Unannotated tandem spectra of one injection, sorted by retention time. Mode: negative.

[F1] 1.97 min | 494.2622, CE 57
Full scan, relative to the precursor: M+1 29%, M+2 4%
494.2627:100 93.5934:30 142.8917:28 254.8670:27 60.1044:27 105.2266:26

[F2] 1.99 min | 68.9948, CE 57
68.9948:100 61.9984:6 53.1171:5 50.6931:5

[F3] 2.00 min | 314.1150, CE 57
314.1151:100 185.0566:32 141.0665:29 127.0509:29 232.8934:15 205.9582:14 60.9148:14 60.8872:11

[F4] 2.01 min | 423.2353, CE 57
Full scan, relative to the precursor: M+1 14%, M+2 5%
243.1709:100 130.0860:32 361.9922:23 234.8175:22 185.0008:21

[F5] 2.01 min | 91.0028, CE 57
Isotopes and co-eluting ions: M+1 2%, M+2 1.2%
72.0106:100

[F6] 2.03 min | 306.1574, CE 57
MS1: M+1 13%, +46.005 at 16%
306.1570:100 112.0509:95 67.0291:14 122.8414:7

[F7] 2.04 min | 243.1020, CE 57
130.0867:100 199.1813:58 129.1025:11 82.0648:7 200.2439:6

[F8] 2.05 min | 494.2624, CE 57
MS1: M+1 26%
494.2619:100 116.0720:32 436.1386:30 314.3742:26 75.0747:24

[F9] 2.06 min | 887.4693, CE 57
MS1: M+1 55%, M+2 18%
507.8539:100 375.4014:79 307.2924:76 205.8340:71

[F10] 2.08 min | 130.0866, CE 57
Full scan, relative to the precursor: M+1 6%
130.0866:100 95.1834:7

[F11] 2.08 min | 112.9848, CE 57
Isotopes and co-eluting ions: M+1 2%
68.9949:100 112.9849:4

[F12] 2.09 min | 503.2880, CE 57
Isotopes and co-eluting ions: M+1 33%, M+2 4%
503.2927:100 179.4410:23 206.7500:22 90.2867:20 68.7649:20 61.3131:18 97.5989:17 51.2457:16 51.6239:15

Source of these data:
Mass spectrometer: Thermo Q Exactive HF hybrid Orbitrap
Preparation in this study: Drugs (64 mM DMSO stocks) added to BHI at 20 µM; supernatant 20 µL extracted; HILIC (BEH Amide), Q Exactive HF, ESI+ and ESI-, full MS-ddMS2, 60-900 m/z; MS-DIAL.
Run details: medium: Brain Heart Infusion; dose: 20 µM; run type: medium control; material: bacterial growth medium; factor: Ketoconazole
Title: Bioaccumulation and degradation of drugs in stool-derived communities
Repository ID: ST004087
